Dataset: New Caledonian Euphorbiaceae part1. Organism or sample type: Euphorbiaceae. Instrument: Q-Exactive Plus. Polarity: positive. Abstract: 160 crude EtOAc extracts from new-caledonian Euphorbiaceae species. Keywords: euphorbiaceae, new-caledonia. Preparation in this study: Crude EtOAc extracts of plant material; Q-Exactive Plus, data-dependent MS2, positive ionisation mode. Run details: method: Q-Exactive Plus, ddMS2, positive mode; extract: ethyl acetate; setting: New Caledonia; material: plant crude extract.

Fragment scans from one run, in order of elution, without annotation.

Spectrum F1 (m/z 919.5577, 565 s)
83.0861 Th, 62
311.2934 Th, 109
503.2444 Th, 81
507.2341 Th, 78
519.2360 Th, 67
535.2343 Th, 224
536.2396 Th, 113
547.2360 Th, 146
563.2295 Th, 284
564.2318 Th, 94
567.2545 Th, 81
581.2401 Th, 999
582.2426 Th, 267
593.2404 Th, 470
594.2393 Th, 136
595.2565 Th, 221
611.2461 Th, 69
623.2509 Th, 376
624.2516 Th, 111
640.2503 Th, 111
641.2610 Th, 592
642.2665 Th, 154

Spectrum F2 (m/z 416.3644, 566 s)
57.0706 Th, 61
69.0704 Th, 26
71.0861 Th, 48
83.0859 Th, 23
85.1016 Th, 23
95.0860 Th, 23
122.0727 Th, 32
135.0809 Th, 29
149.0961 Th, 34
150.0675 Th, 420
151.0754 Th, 999
152.0796 Th, 97
163.0753 Th, 46
164.0830 Th, 32
177.0909 Th, 114
191.1067 Th, 344
192.1107 Th, 42
205.1223 Th, 43
416.3644 Th, 112

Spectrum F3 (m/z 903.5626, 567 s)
460.2242 Th, 132
461.2306 Th, 178
465.2295 Th, 127
493.2620 Th, 259
503.2444 Th, 790
504.2481 Th, 182
519.2402 Th, 149
520.2427 Th, 197
521.2542 Th, 507
533.2570 Th, 159
534.2598 Th, 269
537.2505 Th, 714
538.2572 Th, 999
539.2624 Th, 186
547.2332 Th, 279
548.2364 Th, 123
565.2449 Th, 818
566.2485 Th, 250
593.2745 Th, 302
594.2789 Th, 338
607.2570 Th, 196
625.2657 Th, 123

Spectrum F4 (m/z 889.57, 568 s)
485.2329 Th, 161
486.2401 Th, 226
503.2432 Th, 199
504.2481 Th, 324
505.2533 Th, 102
515.2434 Th, 197
516.2476 Th, 314
517.2513 Th, 109
522.2645 Th, 104
531.2394 Th, 539
532.2426 Th, 999
533.2458 Th, 319
549.2487 Th, 183
550.2527 Th, 258
551.2575 Th, 110
559.2344 Th, 273
560.2372 Th, 531
561.2407 Th, 179
591.2595 Th, 153
592.2639 Th, 330
593.2670 Th, 133
610.2731 Th, 115

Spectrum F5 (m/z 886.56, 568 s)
459.2168 Th, 70
475.2104 Th, 95
477.2241 Th, 46
485.2339 Th, 223
486.2024 Th, 54
502.2364 Th, 41
503.2442 Th, 343
513.2276 Th, 53
515.2446 Th, 305
521.2601 Th, 115
531.2395 Th, 999
536.2415 Th, 37
541.2241 Th, 79
547.2339 Th, 109
548.2411 Th, 96
549.2501 Th, 254
550.2572 Th, 46
559.2343 Th, 533
579.2617 Th, 33
591.2603 Th, 342
607.2567 Th, 40
609.2703 Th, 131

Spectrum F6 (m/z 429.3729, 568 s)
57.0706 Th, 199
69.0704 Th, 56
71.0862 Th, 159
81.0703 Th, 66
83.0858 Th, 42
85.1018 Th, 94
95.0858 Th, 72
97.1014 Th, 23
109.1014 Th, 66
149.0962 Th, 109
163.1117 Th, 190
164.0832 Th, 65
165.0910 Th, 999
166.0942 Th, 91
175.1116 Th, 61
177.0908 Th, 164
177.1268 Th, 25
191.1066 Th, 153
203.1073 Th, 23
205.1228 Th, 143
219.1381 Th, 72
311.2946 Th, 117

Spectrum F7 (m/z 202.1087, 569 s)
79.0296 Th, 41
93.0451 Th, 51
95.0605 Th, 24
119.0603 Th, 31
120.0557 Th, 130
121.0636 Th, 32
134.0717 Th, 35
159.1165 Th, 23
161.0820 Th, 999
162.0865 Th, 60
179.0926 Th, 62
202.1092 Th, 113

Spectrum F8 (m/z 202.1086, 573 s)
68.0500 Th, 25
79.0295 Th, 44
93.0451 Th, 47
119.0603 Th, 20
120.0558 Th, 143
121.0638 Th, 36
134.0713 Th, 44
159.1170 Th, 21
161.0820 Th, 999
162.0869 Th, 46
175.0978 Th, 21
179.0925 Th, 60
202.1089 Th, 122

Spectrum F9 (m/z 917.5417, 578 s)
473.1959 Th, 167
474.2045 Th, 999
475.2096 Th, 347
487.2114 Th, 140
501.1922 Th, 63
501.2260 Th, 61
506.2318 Th, 459
507.2325 Th, 112
519.1965 Th, 177
520.2094 Th, 42
529.2203 Th, 54
533.2169 Th, 527
534.2222 Th, 198
547.2344 Th, 169
560.2412 Th, 78
561.2513 Th, 275
562.2527 Th, 71
588.2333 Th, 62
589.2419 Th, 124
607.2587 Th, 87
620.2595 Th, 48
649.2656 Th, 116

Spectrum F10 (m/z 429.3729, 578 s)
57.0706 Th, 160
69.0705 Th, 35
71.0861 Th, 122
81.0704 Th, 49
83.0861 Th, 25
85.1016 Th, 68
95.0859 Th, 56
109.1014 Th, 25
149.0960 Th, 80
163.1117 Th, 133
164.0833 Th, 105
165.0910 Th, 999
166.0943 Th, 49
173.1324 Th, 25
175.1120 Th, 49
177.0911 Th, 121
177.1262 Th, 23
187.1120 Th, 23
191.1065 Th, 120
201.1272 Th, 24
205.1224 Th, 129
219.1378 Th, 53

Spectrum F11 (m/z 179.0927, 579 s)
56.0138 Th, 190
68.0499 Th, 45
95.0607 Th, 298
96.0558 Th, 45
97.0400 Th, 153
97.0761 Th, 42
110.0716 Th, 72
112.0868 Th, 37
120.0557 Th, 51
136.0868 Th, 73
137.0821 Th, 999
137.1051 Th, 22
138.0856 Th, 54
138.1022 Th, 49
161.0819 Th, 41
162.1024 Th, 34
179.0932 Th, 120

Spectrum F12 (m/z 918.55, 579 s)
473.1950 Th, 164
474.2042 Th, 999
475.2088 Th, 599
476.2130 Th, 108
487.2129 Th, 148
488.2162 Th, 84
506.2310 Th, 463
507.2362 Th, 238
519.1928 Th, 134
520.1996 Th, 88
533.2167 Th, 473
534.2222 Th, 367
535.2309 Th, 148
547.2332 Th, 187
548.2385 Th, 95
561.2490 Th, 263
562.2534 Th, 169
563.2284 Th, 217
589.2438 Th, 138
607.2542 Th, 76
649.2629 Th, 125
650.2668 Th, 76

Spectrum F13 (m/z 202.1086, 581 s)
63.9701 Th, 73
68.0498 Th, 27
79.0295 Th, 47
93.0449 Th, 48
95.0606 Th, 24
119.0604 Th, 30
120.0557 Th, 153
121.0640 Th, 38
134.0713 Th, 34
161.0820 Th, 999
162.0876 Th, 50
175.0974 Th, 23
179.0923 Th, 62
202.1090 Th, 100

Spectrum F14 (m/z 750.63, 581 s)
57.0623 Th, 7
58.0658 Th, 9
69.0707 Th, 8
70.9707 Th, 7
75.9535 Th, 9
81.0701 Th, 8
93.0704 Th, 11
123.1656 Th, 8
465.3540 Th, 15
750.6305 Th, 999

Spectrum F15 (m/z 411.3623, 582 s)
55.0549 Th, 214
57.0706 Th, 227
69.0704 Th, 464
71.0861 Th, 137
81.0703 Th, 273
83.0860 Th, 999
85.1015 Th, 75
95.0858 Th, 205
97.0651 Th, 463
97.1014 Th, 142
107.0859 Th, 91
109.0650 Th, 312
109.1013 Th, 127
121.1010 Th, 98
135.1169 Th, 124
149.1323 Th, 85
161.0957 Th, 135
163.1115 Th, 80
163.1480 Th, 82
175.1117 Th, 122
275.2728 Th, 64
411.3619 Th, 384

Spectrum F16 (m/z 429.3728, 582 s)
57.0706 Th, 166
69.0705 Th, 35
71.0861 Th, 129
81.0703 Th, 54
83.0859 Th, 27
85.1017 Th, 73
95.0859 Th, 48
109.1015 Th, 33
137.0963 Th, 24
149.0961 Th, 91
163.1116 Th, 141
164.0832 Th, 122
165.0909 Th, 999
166.0943 Th, 56
173.1326 Th, 23
175.1119 Th, 56
177.0909 Th, 119
187.1120 Th, 29
191.1066 Th, 127
201.1271 Th, 27
205.1222 Th, 136
219.1378 Th, 48

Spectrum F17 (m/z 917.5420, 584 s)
472.1878 Th, 41
473.1929 Th, 152
474.2023 Th, 130
475.2090 Th, 42
487.2130 Th, 999
488.2165 Th, 203
501.2284 Th, 353
502.2338 Th, 107
506.2261 Th, 41
515.2053 Th, 56
517.2215 Th, 84
529.2244 Th, 566
530.2290 Th, 147
533.2122 Th, 78
545.2186 Th, 113
547.2343 Th, 59
561.2307 Th, 196
562.2534 Th, 56
589.2460 Th, 586
590.2477 Th, 136
615.2560 Th, 45
839.5002 Th, 42

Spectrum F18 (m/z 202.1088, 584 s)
79.0295 Th, 48
93.0453 Th, 59
119.0606 Th, 34
120.0559 Th, 169
121.0637 Th, 40
134.0714 Th, 44
161.0822 Th, 999
162.0868 Th, 74
179.0928 Th, 56
202.1087 Th, 118

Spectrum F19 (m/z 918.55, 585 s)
473.1923 Th, 176
474.2021 Th, 185
475.2107 Th, 113
487.2126 Th, 999
488.2158 Th, 531
501.2282 Th, 461
502.2309 Th, 227
515.2071 Th, 129
517.2247 Th, 93
518.2294 Th, 104
529.2232 Th, 578
530.2266 Th, 325
531.2388 Th, 113
533.2105 Th, 156
534.2178 Th, 103
537.2501 Th, 98
545.2166 Th, 166
547.2328 Th, 95
561.2068 Th, 422
562.2100 Th, 226
589.2473 Th, 516
590.2496 Th, 343

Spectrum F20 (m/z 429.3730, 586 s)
57.0706 Th, 183
69.0705 Th, 39
71.0861 Th, 118
81.0704 Th, 52
83.0859 Th, 32
85.1016 Th, 68
95.0858 Th, 62
109.1015 Th, 42
149.0960 Th, 96
163.1116 Th, 148
164.0831 Th, 130
165.0909 Th, 999
166.0943 Th, 65
175.1118 Th, 59
177.0909 Th, 117
187.1117 Th, 26
191.1066 Th, 112
201.1274 Th, 28
205.1224 Th, 136
219.1371 Th, 42
233.1535 Th, 26
311.2942 Th, 42

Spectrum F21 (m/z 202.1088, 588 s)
68.0500 Th, 27
79.0295 Th, 44
93.0452 Th, 51
95.0607 Th, 25
119.0604 Th, 29
120.0558 Th, 160
121.0635 Th, 39
134.0712 Th, 42
145.1005 Th, 28
159.1168 Th, 29
161.0821 Th, 999
162.0866 Th, 49
179.0925 Th, 41
202.1089 Th, 121

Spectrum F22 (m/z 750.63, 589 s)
81.0706 Th, 6
92.8669 Th, 6
93.0703 Th, 11
95.0856 Th, 7
101.0713 Th, 9
133.1019 Th, 6
210.7802 Th, 7
404.4937 Th, 7
465.3581 Th, 13
750.6299 Th, 999

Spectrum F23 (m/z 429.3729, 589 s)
57.0705 Th, 178
69.0704 Th, 37
71.0861 Th, 128
81.0704 Th, 60
83.0858 Th, 33
85.1015 Th, 66
95.0860 Th, 58
109.1015 Th, 42
139.0755 Th, 25
149.0961 Th, 97
163.1116 Th, 137
164.0832 Th, 121
165.0909 Th, 999
166.0942 Th, 61
175.1118 Th, 48
177.0909 Th, 117
187.1120 Th, 25
191.1066 Th, 125
201.1272 Th, 25
205.1224 Th, 136
219.1376 Th, 46
311.2954 Th, 38

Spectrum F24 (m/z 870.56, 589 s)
459.2173 Th, 144
460.2239 Th, 61
461.2322 Th, 31
491.2437 Th, 21
492.2520 Th, 36
505.2201 Th, 31
519.2379 Th, 73
520.2432 Th, 26
531.2391 Th, 48
532.2448 Th, 42
533.2547 Th, 999
534.2570 Th, 26
577.2430 Th, 27
591.2580 Th, 29
592.2677 Th, 344
593.2756 Th, 984

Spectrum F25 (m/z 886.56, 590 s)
475.2115 Th, 314
477.2256 Th, 144
485.2337 Th, 188
503.2448 Th, 864
515.2446 Th, 302
521.2589 Th, 401
531.2394 Th, 967
533.2561 Th, 253
535.2320 Th, 132
536.2409 Th, 129
547.2332 Th, 284
548.2397 Th, 317
549.2500 Th, 999
550.2567 Th, 199
559.2338 Th, 573
563.2656 Th, 121
577.2454 Th, 165
591.2601 Th, 627
593.2764 Th, 248
594.2794 Th, 112
608.2619 Th, 202
609.2706 Th, 888

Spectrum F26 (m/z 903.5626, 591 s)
460.2232 Th, 156
503.2483 Th, 283
519.2388 Th, 351
520.2409 Th, 171
531.2394 Th, 490
532.2410 Th, 158
533.2483 Th, 146
537.2545 Th, 278
547.2342 Th, 487
548.2393 Th, 181
549.2537 Th, 244
565.2455 Th, 505
566.2470 Th, 159
579.2501 Th, 157
589.2455 Th, 180
591.2603 Th, 999
592.2653 Th, 593
593.2578 Th, 191
607.2532 Th, 275
608.2572 Th, 164
609.2704 Th, 213
625.2651 Th, 218

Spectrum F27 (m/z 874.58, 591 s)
459.2179 Th, 42
460.2220 Th, 117
461.2261 Th, 121
462.2330 Th, 82
492.2492 Th, 25
493.2529 Th, 36
494.2590 Th, 34
507.2274 Th, 28
520.2424 Th, 52
521.2462 Th, 49
522.2505 Th, 25
533.2543 Th, 298
534.2579 Th, 834
535.2614 Th, 789
536.2646 Th, 175
562.2519 Th, 24
565.2399 Th, 21
592.2677 Th, 53
593.2740 Th, 409
594.2781 Th, 999
595.2821 Th, 918
596.2847 Th, 241

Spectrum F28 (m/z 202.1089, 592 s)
79.0296 Th, 64
93.0451 Th, 43
114.9566 Th, 26
119.0608 Th, 32
120.0558 Th, 173
121.0636 Th, 34
134.0715 Th, 43
145.1011 Th, 29
161.0824 Th, 999
162.0886 Th, 52
175.0977 Th, 30
179.0932 Th, 66
202.1091 Th, 145

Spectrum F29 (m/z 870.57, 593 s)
459.2184 Th, 154
460.2251 Th, 70
461.2332 Th, 32
492.2536 Th, 38
505.2200 Th, 23
519.2393 Th, 80
520.2450 Th, 26
531.2401 Th, 52
532.2466 Th, 42
533.2557 Th, 999
534.2591 Th, 25
560.2420 Th, 23
577.2460 Th, 27
591.2607 Th, 23
592.2690 Th, 347
593.2767 Th, 959

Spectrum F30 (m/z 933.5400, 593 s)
81.0706 Th, 89
463.2571 Th, 83
479.2094 Th, 225
480.2141 Th, 111
489.2387 Th, 92
490.2417 Th, 76
491.2509 Th, 81
501.1922 Th, 104
515.2087 Th, 375
516.2145 Th, 188
517.2243 Th, 999
518.2286 Th, 300
535.2369 Th, 81
551.2306 Th, 199
552.2358 Th, 145
553.2419 Th, 63
561.2151 Th, 150
579.2266 Th, 83
802.5328 Th, 54
829.5264 Th, 109
846.5246 Th, 88
887.5228 Th, 54

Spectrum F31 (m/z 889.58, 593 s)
476.2157 Th, 291
503.2448 Th, 490
504.2484 Th, 771
516.2477 Th, 331
521.2606 Th, 250
522.2640 Th, 357
531.2399 Th, 553
532.2433 Th, 966
533.2509 Th, 520
534.2587 Th, 458
549.2505 Th, 626
550.2556 Th, 999
551.2603 Th, 477
559.2340 Th, 295
560.2380 Th, 601
591.2617 Th, 286
592.2646 Th, 650
593.2716 Th, 549
594.2797 Th, 443
609.2709 Th, 488
610.2750 Th, 870
611.2776 Th, 280

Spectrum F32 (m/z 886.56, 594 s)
459.2169 Th, 122
475.2113 Th, 321
477.2256 Th, 136
485.2336 Th, 191
503.2447 Th, 839
515.2444 Th, 327
521.2600 Th, 386
531.2393 Th, 954
533.2557 Th, 508
535.2316 Th, 136
547.2341 Th, 267
548.2404 Th, 322
549.2521 Th, 999
550.2571 Th, 210
559.2340 Th, 568
563.2663 Th, 130
577.2452 Th, 167
591.2601 Th, 636
592.2681 Th, 199
593.2770 Th, 477
608.2628 Th, 227
609.2708 Th, 872

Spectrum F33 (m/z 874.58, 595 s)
459.2188 Th, 54
460.2224 Th, 124
461.2274 Th, 130
462.2344 Th, 66
463.2414 Th, 37
493.2541 Th, 47
494.2615 Th, 26
520.2416 Th, 51
521.2476 Th, 51
522.2512 Th, 22
533.2556 Th, 280
534.2589 Th, 870
535.2621 Th, 824
536.2657 Th, 171
537.2540 Th, 29
562.2514 Th, 24
592.2706 Th, 53
593.2742 Th, 398
594.2793 Th, 999
595.2829 Th, 951
596.2848 Th, 245
597.2784 Th, 32

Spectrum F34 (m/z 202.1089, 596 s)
79.0295 Th, 46
93.0452 Th, 58
119.0606 Th, 36
120.0560 Th, 158
121.0636 Th, 30
134.0712 Th, 38
161.0823 Th, 999
162.0865 Th, 60
175.0981 Th, 30
179.0935 Th, 56
202.1090 Th, 119

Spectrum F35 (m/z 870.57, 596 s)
459.2178 Th, 142
460.2246 Th, 63
461.2340 Th, 29
491.2449 Th, 22
492.2527 Th, 36
505.2195 Th, 24
519.2388 Th, 72
520.2451 Th, 23
531.2404 Th, 39
532.2466 Th, 37
533.2551 Th, 999
534.2577 Th, 21
560.2408 Th, 21
577.2454 Th, 23
591.2595 Th, 20
592.2683 Th, 355
593.2761 Th, 999

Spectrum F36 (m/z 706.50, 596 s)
57.0706 Th, 60
383.1405 Th, 124
439.2034 Th, 512
440.2077 Th, 74
495.2662 Th, 999
496.2699 Th, 196
551.3289 Th, 129
552.3325 Th, 29

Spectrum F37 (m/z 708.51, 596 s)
57.0707 Th, 66
383.1406 Th, 114
384.1424 Th, 49
439.2036 Th, 494
440.2065 Th, 219
441.2105 Th, 37
495.2663 Th, 999
496.2697 Th, 490
497.2726 Th, 92
551.3297 Th, 123
552.3337 Th, 49

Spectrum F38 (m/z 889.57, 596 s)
476.2142 Th, 315
503.2438 Th, 477
504.2486 Th, 705
516.2473 Th, 324
521.2598 Th, 223
522.2628 Th, 330
531.2398 Th, 488
532.2427 Th, 865
533.2500 Th, 444
534.2587 Th, 356
549.2483 Th, 591
550.2540 Th, 999
551.2587 Th, 396
559.2338 Th, 311
560.2373 Th, 516
591.2602 Th, 258
592.2643 Th, 650
593.2709 Th, 457
594.2786 Th, 359
609.2701 Th, 485
610.2742 Th, 783
611.2774 Th, 279

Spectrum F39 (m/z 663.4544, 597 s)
57.0706 Th, 136
327.0774 Th, 83
383.1408 Th, 425
384.1442 Th, 54
439.2035 Th, 999
440.2068 Th, 151
495.2661 Th, 929
496.2697 Th, 185
551.3282 Th, 34

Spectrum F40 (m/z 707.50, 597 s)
57.0706 Th, 63
327.0768 Th, 23
383.1406 Th, 148
384.1433 Th, 34
439.2033 Th, 539
440.2068 Th, 162
495.2658 Th, 999
496.2693 Th, 390
497.2722 Th, 49
551.3285 Th, 122
552.3320 Th, 54

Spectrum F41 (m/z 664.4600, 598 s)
57.0706 Th, 175
327.0776 Th, 125
328.0804 Th, 30
383.1409 Th, 512
384.1440 Th, 168
439.2036 Th, 999
440.2069 Th, 447
441.2096 Th, 43
495.2662 Th, 855
496.2696 Th, 486
497.2726 Th, 52
551.3285 Th, 25
552.3334 Th, 23

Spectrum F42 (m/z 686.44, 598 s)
81.0705 Th, 7
606.5413 Th, 6
686.4391 Th, 999

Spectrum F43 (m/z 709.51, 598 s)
57.0706 Th, 64
327.0780 Th, 24
383.1409 Th, 140
384.1440 Th, 54
439.2034 Th, 537
440.2068 Th, 257
441.2094 Th, 66
495.2661 Th, 999
496.2694 Th, 583
497.2726 Th, 157
498.2735 Th, 22
551.3292 Th, 118
552.3322 Th, 79

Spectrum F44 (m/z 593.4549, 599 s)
310.3098 Th, 16
327.1559 Th, 32
447.2122 Th, 12
459.2215 Th, 8
460.2246 Th, 51
461.2310 Th, 38
462.2368 Th, 8
473.2308 Th, 6
505.2237 Th, 8
506.2274 Th, 6
533.2554 Th, 298
534.2591 Th, 122
550.4367 Th, 8
564.2393 Th, 6
593.4544 Th, 999

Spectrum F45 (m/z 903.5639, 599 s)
69.0705 Th, 31
491.2079 Th, 77
492.2127 Th, 50
493.2206 Th, 34
503.2488 Th, 27
507.2403 Th, 33
519.2437 Th, 29
531.2407 Th, 50
537.2574 Th, 26
551.2292 Th, 43
563.2297 Th, 38
564.2336 Th, 43
565.2456 Th, 999
566.2487 Th, 273
567.2609 Th, 73
591.2642 Th, 30
593.2400 Th, 114
594.2424 Th, 42
597.2780 Th, 23
624.2584 Th, 179
625.2662 Th, 754
626.2695 Th, 177

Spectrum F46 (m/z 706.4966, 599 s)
57.0706 Th, 58
383.1410 Th, 124
439.2036 Th, 508
440.2068 Th, 77
495.2661 Th, 999
496.2693 Th, 180
551.3286 Th, 123
552.3337 Th, 26

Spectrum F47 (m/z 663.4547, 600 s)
57.0706 Th, 134
327.0774 Th, 83
383.1405 Th, 446
384.1441 Th, 60
439.2032 Th, 999
440.2066 Th, 165
495.2658 Th, 938
496.2689 Th, 188
551.3268 Th, 32
663.4605 Th, 26

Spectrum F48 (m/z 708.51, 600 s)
57.0706 Th, 73
327.0783 Th, 23
383.1405 Th, 131
384.1433 Th, 49
439.2030 Th, 523
440.2065 Th, 238
441.2076 Th, 38
495.2657 Th, 999
496.2691 Th, 528
497.2723 Th, 106
551.3284 Th, 140
552.3325 Th, 59

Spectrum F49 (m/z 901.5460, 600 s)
69.0704 Th, 27
489.1912 Th, 81
490.1953 Th, 43
491.2051 Th, 49
519.2390 Th, 46
549.2103 Th, 43
561.2086 Th, 27
562.2172 Th, 38
563.2282 Th, 999
564.2316 Th, 244
579.2605 Th, 65
591.2217 Th, 20
622.2416 Th, 142
623.2488 Th, 439
624.2523 Th, 110

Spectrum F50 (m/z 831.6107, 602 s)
134.0338 Th, 46
135.0809 Th, 25
147.0415 Th, 635
148.0445 Th, 32
259.1672 Th, 53
270.1231 Th, 31
311.2952 Th, 34
317.1723 Th, 79
318.1799 Th, 725
319.1834 Th, 81
452.3618 Th, 48
536.4196 Th, 58
537.4251 Th, 20
565.3110 Th, 43
831.6107 Th, 999

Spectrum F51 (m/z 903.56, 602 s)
69.0705 Th, 72
81.0703 Th, 42
83.0861 Th, 40
329.1725 Th, 114
489.1900 Th, 44
490.1960 Th, 79
491.2047 Th, 97
492.2101 Th, 58
519.2409 Th, 49
520.2445 Th, 52
550.2140 Th, 45
563.2289 Th, 565
564.2325 Th, 999
565.2390 Th, 456
566.2443 Th, 65
579.2642 Th, 43
580.2642 Th, 73
622.2426 Th, 62
623.2484 Th, 333
624.2530 Th, 525
625.2601 Th, 268
626.2685 Th, 43

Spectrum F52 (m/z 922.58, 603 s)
459.2141 Th, 221
473.2335 Th, 350
474.2375 Th, 211
485.2330 Th, 289
503.2434 Th, 221
513.2301 Th, 194
514.2330 Th, 205
515.2433 Th, 449
516.2468 Th, 224
531.2396 Th, 467
532.2433 Th, 290
533.2547 Th, 300
559.2340 Th, 403
560.2366 Th, 201
569.2159 Th, 245
825.5312 Th, 597
826.5341 Th, 639
843.5398 Th, 919
844.5441 Th, 999
845.5464 Th, 220
853.5259 Th, 359
854.5300 Th, 421

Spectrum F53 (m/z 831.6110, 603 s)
81.0704 Th, 21
95.0858 Th, 21
134.0338 Th, 66
135.0807 Th, 23
147.0415 Th, 999
148.0451 Th, 88
203.1049 Th, 21
259.1672 Th, 59
270.1232 Th, 62
311.2937 Th, 143
312.2983 Th, 25
317.1724 Th, 115
318.1799 Th, 995
319.1834 Th, 233
384.1912 Th, 24
452.3628 Th, 83
453.3682 Th, 24
536.4189 Th, 83
537.4265 Th, 31
565.3145 Th, 74
831.6105 Th, 984

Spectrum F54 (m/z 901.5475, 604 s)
69.0697 Th, 28
489.1916 Th, 65
490.1979 Th, 41
491.2060 Th, 42
519.2399 Th, 43
535.2397 Th, 23
549.2108 Th, 41
561.2120 Th, 23
562.2195 Th, 37
563.2288 Th, 999
564.2318 Th, 226
579.2612 Th, 60
595.2532 Th, 27
605.2389 Th, 30
622.2418 Th, 134
623.2495 Th, 432
624.2531 Th, 100

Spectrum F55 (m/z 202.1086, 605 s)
79.0294 Th, 52
93.0451 Th, 51
95.0607 Th, 32
119.0604 Th, 36
120.0557 Th, 163
121.0636 Th, 54
134.0714 Th, 50
145.1012 Th, 32
161.0820 Th, 999
162.0881 Th, 54
175.0975 Th, 30
179.0925 Th, 57
202.1099 Th, 145

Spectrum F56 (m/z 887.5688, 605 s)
459.2177 Th, 107
475.2117 Th, 118
477.1880 Th, 229
503.2444 Th, 113
519.2361 Th, 74
531.2397 Th, 138
533.2551 Th, 999
534.2586 Th, 272
537.2120 Th, 125
548.2401 Th, 70
549.2555 Th, 873
550.2552 Th, 279
559.2329 Th, 89
579.2630 Th, 71
581.2000 Th, 453
591.2609 Th, 110
592.2682 Th, 332
593.2755 Th, 998
594.2791 Th, 248
608.2632 Th, 202
609.2717 Th, 829
610.2578 Th, 283

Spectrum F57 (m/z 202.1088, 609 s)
68.0500 Th, 29
79.0297 Th, 43
93.0451 Th, 48
95.0608 Th, 28
119.0609 Th, 33
120.0558 Th, 141
121.0635 Th, 33
134.0714 Th, 42
145.1015 Th, 32
161.0822 Th, 999
162.0870 Th, 63
179.0927 Th, 67
202.1109 Th, 102

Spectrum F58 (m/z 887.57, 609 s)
81.0702 Th, 32
95.0858 Th, 56
459.2166 Th, 87
460.2204 Th, 82
477.1911 Th, 94
503.2414 Th, 78
504.2490 Th, 35
515.2435 Th, 65
519.2374 Th, 69
531.2386 Th, 120
533.2546 Th, 999
534.2576 Th, 270
549.2562 Th, 201
551.2279 Th, 93
559.2341 Th, 100
581.1989 Th, 107
591.2570 Th, 88
592.2673 Th, 367
593.2755 Th, 874
594.2775 Th, 248
609.2697 Th, 169
610.2459 Th, 70

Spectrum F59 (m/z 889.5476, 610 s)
69.0704 Th, 31
477.1906 Th, 106
478.1979 Th, 66
479.2041 Th, 31
533.2496 Th, 26
534.2606 Th, 44
537.2135 Th, 45
549.2077 Th, 32
550.2151 Th, 40
551.2286 Th, 999
552.2316 Th, 248
578.2162 Th, 30
581.2040 Th, 24
582.2109 Th, 20
593.2647 Th, 29
594.2819 Th, 51
610.2415 Th, 197
611.2498 Th, 717
612.2529 Th, 184

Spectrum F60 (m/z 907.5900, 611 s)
460.2211 Th, 190
461.2300 Th, 214
462.2377 Th, 147
473.2334 Th, 121
474.2366 Th, 222
488.2595 Th, 110
516.2488 Th, 120
518.2630 Th, 174
533.2556 Th, 375
534.2580 Th, 625
535.2632 Th, 278
576.2679 Th, 191
593.2745 Th, 407
594.2786 Th, 644
595.2823 Th, 254
800.5504 Th, 135
828.5496 Th, 999
829.5519 Th, 546
846.5594 Th, 608
847.5627 Th, 335
888.5692 Th, 555
889.5706 Th, 361

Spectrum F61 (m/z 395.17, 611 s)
57.0706 Th, 43
69.0705 Th, 39
81.0703 Th, 43
85.0656 Th, 26
96.0811 Th, 27
98.0968 Th, 999
99.1003 Th, 33
109.1014 Th, 29
133.1017 Th, 30
147.1169 Th, 37
159.1170 Th, 43
182.1539 Th, 176
311.1171 Th, 530
312.1202 Th, 63

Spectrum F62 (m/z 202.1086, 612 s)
79.0297 Th, 50
93.0451 Th, 55
95.0608 Th, 26
119.0605 Th, 27
120.0556 Th, 135
121.0637 Th, 40
134.0712 Th, 37
145.1013 Th, 28
159.1166 Th, 26
161.0821 Th, 999
162.0875 Th, 52
179.0925 Th, 55
202.1093 Th, 118

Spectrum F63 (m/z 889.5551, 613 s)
477.1860 Th, 51
477.2279 Th, 81
478.1944 Th, 45
507.2349 Th, 51
537.2494 Th, 37
549.2423 Th, 52
550.2610 Th, 87
551.2336 Th, 982
552.2272 Th, 221
567.2593 Th, 104
593.2686 Th, 43
594.2770 Th, 33
609.2608 Th, 52
610.2729 Th, 383
611.2745 Th, 999
612.2725 Th, 236
